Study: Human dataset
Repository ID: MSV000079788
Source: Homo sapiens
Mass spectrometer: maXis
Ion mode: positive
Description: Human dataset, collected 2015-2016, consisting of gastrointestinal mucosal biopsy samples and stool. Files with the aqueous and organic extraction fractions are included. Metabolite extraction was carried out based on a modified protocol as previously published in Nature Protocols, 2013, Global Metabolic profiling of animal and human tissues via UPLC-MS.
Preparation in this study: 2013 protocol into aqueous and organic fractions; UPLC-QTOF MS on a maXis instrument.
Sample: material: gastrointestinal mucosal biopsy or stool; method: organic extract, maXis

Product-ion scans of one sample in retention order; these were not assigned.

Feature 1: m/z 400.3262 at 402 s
 ProductMz          I
---------------------
  107.0813        169
  109.0975        174
  117.9528        147
  124.9937        157
  144.0958        324
  170.0206        130
  239.2317        241
  283.2518        257
  284.2579        133
  295.1853        183
  321.1981        145
  339.2137        295
  341.2541        313
  400.3252       1000

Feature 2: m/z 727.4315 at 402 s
 ProductMz          I
---------------------
  135.1121         17
  184.0661        126
  185.0645         12
  292.2265         13
  292.2996         14
  328.3107         14
  339.2760         25
  341.2837         23
  419.1678         12
  435.1717         14
  636.4194         13
  663.7578         13
  724.4221         12
  727.4307       1000

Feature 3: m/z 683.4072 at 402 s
 ProductMz          I
---------------------
  124.9935         17
  127.1428         13
  177.1021          9
  184.0664        153
  185.0705         11
  425.3075         28
  497.3018         13
  503.3109          9
  597.3043         27
  598.3029         10
  622.0050         18
  646.3766         19
  680.4228         13
  683.4064       1000

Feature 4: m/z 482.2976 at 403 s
 ProductMz          I
---------------------
   98.9771         22
  155.0003         48
  173.0094         26
  216.0486         26
  267.2505         24
  310.2909        198
  311.2937         36
  341.2849       1000
  342.2867        280
  343.2896         26

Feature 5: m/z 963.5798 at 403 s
 ProductMz          I
---------------------
  216.0491         50
  310.2908         57
  341.2839        912
  342.2868        187
  343.2886         20
  421.2439         80
  464.2835        275
  465.2868         68
  482.2948       1000
  483.2971        263
  484.2988         43

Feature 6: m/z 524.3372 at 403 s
 ProductMz          I
---------------------
   98.9777         23
  104.0996        143
  124.9909         60
  173.0099         22
  184.0612       1000
  185.0634         57
  341.2823        205
  342.2842         34
  506.3251         40
  524.3359        107

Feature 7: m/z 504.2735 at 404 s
 ProductMz          I
---------------------
  120.9577         62
  136.9220         44
  176.9798         58
  194.9897        141
  290.9149         57
  341.2829        377
  342.2869        120
  381.2715         57
  443.2230        167
  459.1856         46
  461.2336       1000
  462.2369        299
  477.1975         80
  504.2700        130

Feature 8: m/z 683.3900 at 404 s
 ProductMz          I
---------------------
  124.9923         24
  133.0727         11
  183.9710          8
  184.0616        195
  185.0671         10
  425.2950         13
  597.3038         11
  605.8527          8
  615.8796          8
  646.3565         11
  647.4753          9
  680.4431          8
  681.4044         13
  683.3899       1000

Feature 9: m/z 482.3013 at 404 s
 ProductMz          I
---------------------
   95.0793         25
   98.9777         43
  109.0944         27
  155.0011         96
  173.0108         45
  216.0506         39
  267.2520         39
  285.2617         24
  310.2928        387
  311.2956         77
  341.2877       1000
  341.8904         34
  342.2890        459
  343.2908         45

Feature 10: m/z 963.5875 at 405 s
 ProductMz          I
---------------------
  155.0008         21
  198.0403         22
  216.0503         69
  310.2917         86
  341.2867       1000
  342.2886        300
  343.2903         31
  421.2467        132
  422.2487         25
  464.2868        427
  465.2891        104
  482.2980        857
  483.2999        397
  484.3017         59

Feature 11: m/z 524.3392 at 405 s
 ProductMz          I
---------------------
   98.9777         21
  104.0998        179
  124.9915         53
  166.0507         28
  184.0625       1000
  185.0656         47
  258.0948         34
  341.2841         86
  342.2890         27
  506.3294         44
  524.3384        160

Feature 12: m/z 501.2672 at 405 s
 ProductMz          I
---------------------
  136.9221        110
  194.9911        110
  290.9173        146
  308.9265         98
  326.9354         57
  341.2845        529
  342.2887         58
  364.9474         78
  443.2252        101
  459.1920        113
  461.2365       1000
  462.2393         74
  477.2000        235
  478.2022         58

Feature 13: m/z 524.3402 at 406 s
 ProductMz          I
---------------------
  104.1005        164
  124.9922         48
  184.0629       1000
  185.0656         64
  258.0945         28
  341.2843         45
  506.3301         43
  524.3400        215

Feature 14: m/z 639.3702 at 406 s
 ProductMz          I
---------------------
  124.9903         23
  155.0577         21
  184.0624        905
  185.0653         52
  186.0678         24
  639.3700       1000

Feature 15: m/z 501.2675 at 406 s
 ProductMz          I
---------------------
  136.9225        154
  176.9823         90
  184.0604        111
  194.9906        151
  290.9167         99
  308.9250        173
  341.2849        637
  443.2267        139
  459.1883         89
  461.2355       1000
  462.2392        123
  477.1989        258
  478.2015         89
  495.2133        108

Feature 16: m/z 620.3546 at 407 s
 ProductMz          I
---------------------
  184.0620       1000
  185.0654         41
  269.9196         41
  351.9386         42
  393.9482         97
  413.9512         54
  415.9473         66
  455.9616         84
  475.9666        102
  477.9616        132
  539.9730        446
  540.9777         72
  557.9836         98
  620.3566         69

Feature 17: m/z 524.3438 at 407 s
 ProductMz          I
---------------------
  104.1012        464
  105.1034         35
  124.9922        207
  166.0523         81
  184.0651       1000
  185.0654        205
  186.0661         28
  258.0945         96
  341.2841        155
  342.2875         33
  447.2582         22
  506.3296        165
  507.3330         45
  524.3416        340

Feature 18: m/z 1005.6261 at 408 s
 ProductMz          I
---------------------
  104.1002        107
  184.0624        215
  506.3291         48
  524.3414       1000
  525.3429        354
  526.3443         50

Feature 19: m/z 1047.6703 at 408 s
 ProductMz          I
---------------------
  104.1005        194
  184.0628        341
  506.3297         84
  507.3311         24
  524.3422       1000
  525.0903         21
  525.3433        521
  526.3445         77
  538.3525         24
  627.4322         23
 1047.6735        296

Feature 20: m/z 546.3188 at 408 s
 ProductMz          I
---------------------
  104.1001        227
  105.1027         24
  146.9722        204
  291.2151         20
  341.2833        183
  342.2869         32
  443.2248         26
  487.2500       1000
  488.2520        228
  489.2543         43
  546.3193        156

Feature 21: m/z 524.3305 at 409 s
 ProductMz          I
---------------------
  104.0990        528
  105.1005         55
  124.9891        312
  166.0483        134
  184.0610       1000
  185.0608        353
  186.0614         45
  258.0880        153
  341.2757        275
  342.2789         49
  447.2469         36
  506.3171        276
  507.3196         73
  524.3271        415

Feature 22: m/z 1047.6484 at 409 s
 ProductMz          I
---------------------
  104.0980        287
  184.0584        437
  185.0609         29
  258.0876         23
  506.3170        144
  507.3195         37
  524.3295       1000
  525.0790         41
  525.3304        775
  526.3311        127
  538.3399         34
  627.4151         39
 1047.6464        332

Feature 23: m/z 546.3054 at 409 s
 ProductMz          I
---------------------
  104.0976        270
  146.9689        207
  162.9326         20
  184.0565         25
  341.2755        219
  342.2782         49
  443.2136         24
  487.2379       1000
  488.2406        220
  489.2415         45
  506.3168         26
  546.3058        185

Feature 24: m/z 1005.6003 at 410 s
 ProductMz          I
---------------------
  104.0974         81
  184.0570        180
  506.3150         47
  524.3256       1000
  525.3283        265
  526.3307         46

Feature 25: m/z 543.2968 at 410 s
 ProductMz          I
---------------------
  104.0972        360
  146.9692        162
  162.9321         24
  184.0573         34
  240.0782         22
  247.1827         26
  291.2052         31
  341.2750        182
  342.2792         29
  443.2144         28
  477.1845         34
  487.2376       1000
  488.2398        108
  506.3166         61

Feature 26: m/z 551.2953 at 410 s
 ProductMz          I
---------------------
   98.9730         29
  104.0953         46
  154.9935         55
  173.0008         46
  184.0535        118
  281.9770         22
  293.2504         38
  367.2812        303
  368.2838         94
  380.2731         38
  489.2331         33
  506.3078         36
  524.3170         35
  551.2958       1000

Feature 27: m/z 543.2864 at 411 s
 ProductMz          I
---------------------
  104.0954        364
  146.9653        200
  184.0542         41
  247.1799         44
  291.1997         46
  341.2691        226
  342.2754         28
  443.2058         26
  477.1736         26
  487.2272       1000
  488.2293        108
  506.3086         69
  513.7558         29
  543.2867         31

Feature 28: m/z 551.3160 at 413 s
 ProductMz          I
---------------------
   98.9761         40
  104.0989         32
  106.0411         25
  124.9896         38
  155.0002         83
  173.0070         43
  184.0600        769
  185.0638         32
  293.2647         32
  367.2938        310
  368.2982         98
  369.3030         25
  380.2883         52
  551.3156       1000

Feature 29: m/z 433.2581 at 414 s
 ProductMz          I
---------------------
   94.9828         56
   97.0944         55
  109.0984         51
  112.9954        689
  140.0709         47
  155.0047         55
  163.0070         92
  169.0204       1000
  170.0231         48
  184.0690        111
  235.1652         52
  301.1803         43
  319.2162         59
  321.1973         44

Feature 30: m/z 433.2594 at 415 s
 ProductMz          I
---------------------
   95.0006         34
  112.9953        516
  121.0983         69
  135.1105         36
  169.0211       1000
  170.0212         48
  173.0763         29
  184.0670        102
  234.9556         32
  241.9684         30
  247.2292         31
  319.2198         63
  321.1982         36
  339.2123         61

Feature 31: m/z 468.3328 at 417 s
 ProductMz          I
---------------------
   98.9810        404
  112.9967        140
  142.0209        154
  155.0064        221
  169.0212        303
  294.3070       1000
  295.3090        299
  312.3153        372
  327.3140        246
  339.2813        298
  392.2780        127
  425.2924        128
  465.2972        213
  466.3079        240

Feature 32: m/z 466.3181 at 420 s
 ProductMz          I
---------------------
   98.9808         22
  155.0059         74
  294.3083       1000
  295.3113        211
  296.3144         33
  312.3177        226
  313.3212         64
  392.2826         61
  448.3065         62
  466.3172        122

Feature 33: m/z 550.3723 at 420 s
 ProductMz          I
---------------------
  104.1037        151
  124.9965         69
  166.0577         24
  184.0686       1000
  185.0709         68
  258.1030         33
  367.3106         79
  532.3610         48
  550.3712        227

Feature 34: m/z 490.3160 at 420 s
 ProductMz          I
---------------------
  120.9623         81
  140.0619         93
  145.9943         87
  176.9860        322
  184.0673        107
  194.9994         81
  215.9483         85
  349.9391         71
  366.2903        104
  427.2467        125
  445.2566       1000
  446.2611        229
  447.2615        138
  488.3432         75

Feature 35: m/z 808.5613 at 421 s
 ProductMz          I
---------------------
  121.0983         25
  146.9770        164
  184.0682       1000
  185.0731         43
  294.3043         23
  466.3163         31
  488.2978         36
  603.5175         47
  625.4979         90
  626.5038         49
  627.5091         25
  749.4894        146
  750.4878         42
  808.5610        127

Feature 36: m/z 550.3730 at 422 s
 ProductMz          I
---------------------
  104.1039        157
  124.9962         44
  184.0692       1000
  185.0712         48
  258.1026         27
  367.3109         21
  532.3616         38
  550.3733        196

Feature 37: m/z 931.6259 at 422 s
 ProductMz          I
---------------------
  155.0054         33
  198.0473         22
  294.3077        209
  295.3102         46
  312.3178        138
  313.3212         26
  392.2813         31
  423.2745         30
  448.3058        119
  449.3105         32
  466.3175       1000
  467.3199        243
  468.3221         41

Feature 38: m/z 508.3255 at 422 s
 ProductMz          I
---------------------
   98.9826        125
  104.1035        595
  109.1002        116
  124.9963        211
  135.1139        114
  166.0566         95
  184.0677        989
  294.3072        105
  336.3187        191
  337.3170        125
  341.2881        102
  367.3106       1000
  368.3135        320
  508.3199        490

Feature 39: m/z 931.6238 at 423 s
 ProductMz          I
---------------------
  155.0059         40
  198.0455         28
  294.3069        211
  295.3093         57
  312.3165        153
  313.3204         28
  392.2808         40
  423.2739         26
  448.3044        129
  449.3081         40
  466.3161       1000
  467.3189        230
  468.3193         43

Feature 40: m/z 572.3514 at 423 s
 ProductMz          I
---------------------
  104.1029        303
  146.9763        261
  165.0847         21
  184.0696         49
  367.3106         75
  368.3129         24
  469.2506         62
  513.2790       1000
  514.2819        224
  515.2836         48
  532.3647         20
  572.3513        179

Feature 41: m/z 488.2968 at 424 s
 ProductMz          I
---------------------
  118.9133         61
  145.9930         59
  176.9865        572
  184.0679         96
  220.0268         60
  294.3028         71
  364.9597         61
  365.2904        130
  427.2459         81
  443.2185        106
  445.2558       1000
  445.3165         59
  446.2588        175
  488.2951        130

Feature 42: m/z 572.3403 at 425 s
 ProductMz          I
---------------------
  104.1015        337
  118.9210         31
  146.9733        362
  176.9843         68
  184.0630         89
  232.0652         33
  339.2068         59
  341.2966         32
  367.3014        169
  469.2571         65
  513.2701       1000
  514.2743        352
  515.2745         38
  572.3341        218

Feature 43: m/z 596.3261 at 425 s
 ProductMz          I
---------------------
  115.0342        168
  155.0046         99
  171.0550        112
  184.0632        314
  189.0658        216
  267.2556         86
  310.2949        122
  319.2055         81
  341.2868        331
  342.2950        154
  455.3147       1000
  455.3737         91
  456.3131        348
  457.3178        117

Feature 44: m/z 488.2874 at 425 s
 ProductMz          I
---------------------
  120.9599        101
  133.0655         89
  140.0695         84
  176.9837        384
  184.0643        181
  194.9884        157
  203.0160         82
  344.2910         83
  381.1438         88
  387.1745         99
  427.2355         95
  445.2450       1000
  446.2507        164
  488.2906         98

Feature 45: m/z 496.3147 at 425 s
 ProductMz          I
---------------------
  104.1003        158
  123.1060        104
  136.9316         80
  166.0506         96
  184.0639       1000
  185.0678        123
  258.0956         75
  313.2660         87
  324.3097        119
  355.3039        743
  356.3057        209
  413.3012        287
  414.3062        154
  496.3153        195

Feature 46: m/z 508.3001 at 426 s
 ProductMz          I
---------------------
  104.0977        373
  124.9902        332
  136.9188        114
  155.0002        111
  166.0497        101
  181.0115        334
  182.0144         94
  184.0592        899
  240.0802        245
  293.2607        114
  336.2982        170
  341.2777        307
  367.2916       1000
  368.2927        283

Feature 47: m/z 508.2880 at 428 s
 ProductMz          I
---------------------
  104.0958        755
  111.1073        172
  124.9860        175
  154.9941        247
  166.0461        224
  181.0072        542
  184.0538        754
  240.0738        689
  336.2918        300
  341.2705        669
  367.2816       1000
  368.2850        401
  369.2607        227
  508.2856        493

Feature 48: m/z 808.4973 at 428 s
 ProductMz          I
---------------------
  146.9662        118
  184.0543       1000
  185.0558         32
  603.4698         49
  625.4493        105
  626.4573         40
  627.4624         26
  749.4316         64
  750.4360         35
  808.5010         89

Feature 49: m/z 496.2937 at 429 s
 ProductMz          I
---------------------
   95.0752        110
  104.0953        147
  124.9876        107
  154.9950        156
  173.0028        124
  184.0564       1000
  281.2540        100
  313.2417         90
  324.2938        202
  325.3010        113
  355.2867        815
  356.2911        344
  478.2787        112
  496.2894        238

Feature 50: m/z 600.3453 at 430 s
 ProductMz          I
---------------------
  104.0960        234
  124.9859        116
  166.0499         39
  184.0561       1000
  185.0609         89
  247.2242         44
  248.2269         43
  258.0895         72
  265.2260         43
  341.2754         85
  417.2887         40
  503.2010         44
  582.3363         68
  600.3494        217

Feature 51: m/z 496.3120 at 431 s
 ProductMz          I
---------------------
   98.9784         42
  104.0993         57
  109.0953         43
  124.9919         28
  155.0015         80
  184.0617        184
  216.0537         24
  281.2688         42
  313.2622         25
  324.3069        204
  325.3083         62
  355.3004       1000
  356.3048        244
  357.3073         52

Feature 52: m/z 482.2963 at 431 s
 ProductMz          I
---------------------
   98.9815         43
  144.0667         55
  155.0003         60
  184.0629        152
  198.0404         45
  214.1201         46
  267.2506         65
  310.2924        310
  339.2735        157
  340.2747         50
  341.2850       1000
  342.2900        206
  421.2488         45
  478.2952         48

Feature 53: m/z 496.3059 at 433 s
 ProductMz          I
---------------------
  104.0987         75
  109.0937         53
  123.1077         43
  124.9903         39
  154.9995        120
  173.0091         46
  184.0602        327
  216.0473         50
  324.3038        128
  355.2953       1000
  356.2997        211
  357.3004         40
  478.3018         54
  496.3062         37

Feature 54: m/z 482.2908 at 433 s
 ProductMz          I
---------------------
   98.9763         65
  111.1076         82
  113.1233         47
  135.1042         62
  154.9999         47
  184.0592         55
  189.1147         47
  267.2419         64
  310.2892        196
  311.2991         55
  339.2671         75
  341.2827       1000
  341.3622         50
  342.2848        178

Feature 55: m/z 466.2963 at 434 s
 ProductMz          I
---------------------
  105.0638         57
  155.0003        120
  161.0862        117
  294.2955       1000
  295.2964        146
  309.0982         93
  312.3032        327
  353.0889        106
  392.2630         67
  409.1481        419
  410.1502        125
  463.2686         64
  464.2744         57
  466.2997        159

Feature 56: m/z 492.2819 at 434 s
 ProductMz          I
---------------------
  104.0938         39
  154.9898         93
  184.0494         80
  320.2897       1000
  321.2935        205
  322.2912         45
  324.2872         32
  338.2971        268
  339.3000         93
  355.2713         76
  418.2545         97
  474.2729        121
  475.2717         45
  492.2826        118

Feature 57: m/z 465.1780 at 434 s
 ProductMz          I
---------------------
   98.9709         29
  124.9830         34
  161.0731         54
  184.0496         44
  294.2771        249
  295.2791         67
  312.2845         90
  353.0667         37
  409.1242        137
  410.1244         36
  411.1251         51
  448.2543         35
  463.2383         46
  465.1782       1000

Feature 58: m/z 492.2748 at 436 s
 ProductMz          I
---------------------
   98.9697         53
  142.0051         30
  154.9872        118
  184.0452         44
  198.0224         26
  320.2850       1000
  321.2878        322
  322.2946         30
  338.2935        303
  339.2957         73
  418.2468         77
  474.2627         79
  475.2696         24
  492.2738        137

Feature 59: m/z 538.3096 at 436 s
 ProductMz          I
---------------------
  104.0913        185
  124.9812         80
  166.0386         39
  184.0468       1000
  185.0513         57
  258.0746         30
  355.2697         49
  520.3035         52
  538.3096        238

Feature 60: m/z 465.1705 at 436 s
 ProductMz          I
---------------------
  154.9901         58
  176.9532         45
  184.0457        151
  202.9754         46
  292.2538         60
  294.2745        372
  295.2754        102
  312.2834        162
  353.0543         44
  409.1139        223
  409.1717         53
  463.1426         52
  463.2337         53
  465.1692       1000

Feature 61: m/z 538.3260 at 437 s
 ProductMz          I
---------------------
  104.0946        167
  124.9850         80
  166.0446         38
  184.0528       1000
  185.0546         92
  186.0590         26
  199.0103         25
  258.0853         33
  355.2791         70
  520.3157         39
  538.3253        265

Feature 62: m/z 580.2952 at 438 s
 ProductMz          I
---------------------
  115.0258        166
  154.9914        165
  171.0477        117
  184.0516        280
  189.0552        660
  208.9956        125
  251.0027        217
  294.2841        434
  295.2808        156
  341.2669        116
  392.2485        641
  393.2503        195
  439.2919       1000
  440.2941        311

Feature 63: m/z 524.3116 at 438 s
 ProductMz          I
---------------------
  104.0943        105
  124.9852         80
  154.9940         49
  166.0451         53
  172.9986         46
  184.0529       1000
  185.0562         62
  258.0850         61
  341.2668        176
  342.2692         59
  506.3007         43
  521.2890        117
  522.2901         75
  524.3115        171

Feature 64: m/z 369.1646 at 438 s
 ProductMz          I
---------------------
   91.0422         25
  104.0490         30
  105.0586         44
  107.0733        125
  117.0567         37
  119.0716       1000
  120.0743        152
  131.0734         26
  133.0505        154
  134.0514         25
  135.0646         91
  136.0661         25
  142.0664         27
  159.0987         88

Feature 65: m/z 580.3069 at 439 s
 ProductMz          I
---------------------
   99.0365         82
  115.0265         86
  154.9964         67
  173.0626        114
  184.0572        172
  189.0569        261
  294.2931         87
  295.2914         79
  341.2768         86
  392.2549        131
  395.2800        178
  439.3016       1000
  440.3037        349
  441.3106         71

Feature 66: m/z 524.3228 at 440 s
 ProductMz          I
---------------------
  104.0968        256
  124.9900         92
  154.9955         65
  173.0051         41
  184.0564       1000
  185.0595         88
  258.0869         60
  341.2750        269
  342.2775         81
  506.3147         86
  507.3154         41
  521.2955        119
  522.3026         61
  524.3224        231

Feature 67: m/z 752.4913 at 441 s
 ProductMz          I
---------------------
  105.0607         72
  119.0752        156
  184.0571       1000
  205.1066         56
  294.2924         74
  307.2714         75
  349.2459        121
  361.2424        448
  362.2443        130
  369.1747        193
  370.1856         72
  389.2647         69
  392.2574        107
  750.4266         86

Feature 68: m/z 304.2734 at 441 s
 ProductMz          I
---------------------
  105.0584        101
  107.0806         73
  116.0532         86
  122.0934         73
  123.0639        132
  145.0856        109
  159.1049        108
  165.1315         82
  173.1159        124
  185.1117         76
  201.1096         83
  201.1500        101
  269.2039         97
  304.2733       1000

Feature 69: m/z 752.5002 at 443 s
 ProductMz          I
---------------------
  119.0739         52
  123.1090         83
  131.0756        112
  184.0596       1000
  185.0609        105
  203.1628         86
  269.2100         52
  294.2957         53
  307.2738        150
  361.2456        442
  362.2522        159
  389.2759         76
  392.2625        119
  750.4327         65

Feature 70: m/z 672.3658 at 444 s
 ProductMz          I
---------------------
  146.9681         64
  184.0571       1000
  185.0602         80
  230.1355         28
  264.2423         50
  304.2321         30
  350.2404         36
  370.2089         38
  489.3134        301
  490.3199         91
  491.3285         33
  613.2944        120
  630.2810         27
  672.3642        114

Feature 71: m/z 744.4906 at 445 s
 ProductMz          I
---------------------
   95.0773         64
  124.9880         78
  135.1035         57
  138.1227         57
  184.0574        643
  247.2188         69
  267.2395         60
  310.2794         79
  341.2758        104
  449.1692         52
  601.4585         72
  603.4827       1000
  604.4844        409
  605.4946        130

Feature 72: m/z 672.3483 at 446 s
 ProductMz          I
---------------------
  146.9652        281
  184.0524       1000
  239.2108         82
  281.0753         69
  369.2002         89
  467.3232         89
  489.1939         64
  489.3021        784
  490.3031        211
  491.3065         87
  504.2862         66
  613.2798        330
  614.2828        168
  672.3479        240

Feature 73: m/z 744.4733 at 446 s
 ProductMz          I
---------------------
  109.0893         78
  111.1041         85
  149.1177         78
  177.0703         82
  184.0536        917
  185.0574         76
  265.2299         68
  306.2470         66
  339.2511         70
  449.1599         90
  601.4576         75
  603.4684       1000
  604.4738        496
  605.4777        163

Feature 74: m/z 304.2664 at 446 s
 ProductMz          I
---------------------
  105.0624         85
  109.0869        116
  111.0335         89
  117.0551         82
  119.0734        206
  133.0897        109
  135.0692        111
  158.1012        104
  159.1031        149
  161.1109         82
  182.0914         81
  201.1363        140
  275.2553         82
  304.2656       1000

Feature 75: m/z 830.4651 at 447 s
 ProductMz          I
---------------------
  138.0392         46
  146.9679         91
  184.0536        886
  185.0566         99
  264.2419         43
  478.2763         40
  520.2761         49
  647.4179       1000
  648.4225        445
  649.4313        144
  771.3983        734
  772.4017        258
  773.4072         60
  830.4647        618

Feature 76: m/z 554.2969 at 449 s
 ProductMz          I
---------------------
   95.0775         23
   98.9744         67
  154.9967        181
  173.0057        141
  184.0565         22
  260.0331         22
  295.2759         32
  313.2848         23
  369.3043       1000
  370.3079        206
  371.3102         48
  382.2973        169
  383.3018         32
  449.2647         52

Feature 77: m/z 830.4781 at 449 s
 ProductMz          I
---------------------
  146.9692         78
  184.0569        888
  185.0596         48
  204.0687         65
  647.4309       1000
  648.4333        318
  649.4348         98
  771.4096        722
  772.4160        285
  773.4173        150
  814.4742         57
  827.4881         50
  828.4706         58
  830.4820        609

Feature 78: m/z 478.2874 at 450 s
 ProductMz          I
---------------------
  124.9876         66
  136.9219         68
  149.1171         54
  154.9941         79
  165.1495         59
  184.0582         63
  308.3030       1000
  309.3074        109
  326.3146        250
  339.2592         77
  341.2747        131
  341.3194         56
  406.2749        106
  478.2808         97

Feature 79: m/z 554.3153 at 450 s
 ProductMz          I
---------------------
   98.9778         89
  106.0429         46
  155.0013        170
  173.0107        113
  295.2828         33
  369.3163       1000
  370.3190        293
  371.3215         47
  382.3111        145
  383.3142         39
  449.2773         44

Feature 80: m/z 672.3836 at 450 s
 ProductMz          I
---------------------
  124.9915         50
  146.9729        204
  184.0631        745
  185.0660         81
  376.2990         48
  441.2157         46
  467.3489         67
  468.3524         51
  489.3270       1000
  490.3324        300
  613.3117        427
  614.3149        120
  615.3176         53
  672.3821        224

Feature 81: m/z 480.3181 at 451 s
 ProductMz          I
---------------------
  123.1097         54
  155.0008        174
  184.0631         75
  308.3130       1000
  309.3178        202
  310.2925         79
  326.3244        302
  327.3237         78
  341.2861        525
  342.2885         88
  346.1393         54
  407.2880         65
  477.2943        109
  480.3164        119

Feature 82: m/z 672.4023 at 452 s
 ProductMz          I
---------------------
  124.9961         48
  146.9769        269
  173.1148         34
  184.0685        771
  357.0974         49
  419.2395         44
  467.3605        112
  468.3603         45
  489.3407       1000
  490.3451        294
  491.3470         72
  613.3292        497
  614.3340        148
  672.3991        288

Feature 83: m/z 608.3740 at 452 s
 ProductMz          I
---------------------
   95.0898         95
  124.9963        124
  184.0697        599
  248.9514         93
  267.2597        178
  341.2950       1000
  341.3525        114
  342.2968        410
  449.3470        212
  465.3445        254
  466.3495        110
  467.3582        158
  506.3375        111
  596.9346        123

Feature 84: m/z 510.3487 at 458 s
 ProductMz          I
---------------------
   95.0837         21
  155.0087         45
  198.0506         25
  216.0596         42
  338.3369        221
  339.3403         50
  341.2999         26
  369.3309       1000
  370.3337        216
  371.3344         42
  449.2907         20

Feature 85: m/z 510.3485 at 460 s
 ProductMz          I
---------------------
   98.9819         41
  155.0074         62
  169.0214         25
  173.0178         25
  216.0585         41
  338.3365        232
  339.3392         54
  341.2976         27
  369.3307       1000
  370.3331        278
  371.3389         42

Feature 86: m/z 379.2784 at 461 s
 ProductMz          I
---------------------
  105.0676        858
  119.0830        586
  121.0984        511
  131.0820        729
  133.0993        999
  143.0831        596
  147.1132        729
  161.1312        553
  171.1144        657
  175.1456        533
  185.1298        514
  203.1766        658
  269.2233        693
  287.2321       1000

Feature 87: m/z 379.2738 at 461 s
 ProductMz          I
---------------------
  105.0664        637
  119.0817        711
  131.0806        715
  133.0968        699
  145.0961        803
  147.1132        717
  157.0964        837
  161.1264        665
  171.1122        519
  185.1277        698
  203.1728        581
  245.2174        585
  269.2195       1000
  287.2280        799

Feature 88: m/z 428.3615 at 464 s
 ProductMz          I
---------------------
  124.9941        125
  133.0616         89
  142.9911         74
  144.0986        262
  159.0000         68
  181.0203         93
  184.0688        196
  184.9119         79
  254.9527         80
  267.2607        179
  311.2842        152
  337.1903         96
  369.2914        215
  428.3607       1000

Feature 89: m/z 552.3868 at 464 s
 ProductMz          I
---------------------
  104.1033        237
  124.9956         70
  184.0681       1000
  185.0709         68
  258.1023         37
  369.3247         56
  534.3737         48
  552.3852        200

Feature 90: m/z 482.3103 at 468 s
 ProductMz          I
---------------------
   95.0684         58
  110.0329         50
  119.0796         51
  124.9969        107
  163.0091         52
  184.0689        151
  193.1007         55
  310.3025        153
  312.2651         51
  324.9954         56
  339.2766         62
  341.2951       1000
  342.2999        193
  465.3049         49

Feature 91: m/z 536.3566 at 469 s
 ProductMz          I
---------------------
   95.0834         30
   98.9800         62
  109.0955         36
  155.0069         43
  198.0458         36
  216.0564         35
  303.2978         36
  321.3058         55
  364.3476        163
  365.3521         36
  377.3286         26
  395.3409       1000
  396.3428        263
  397.3462         60
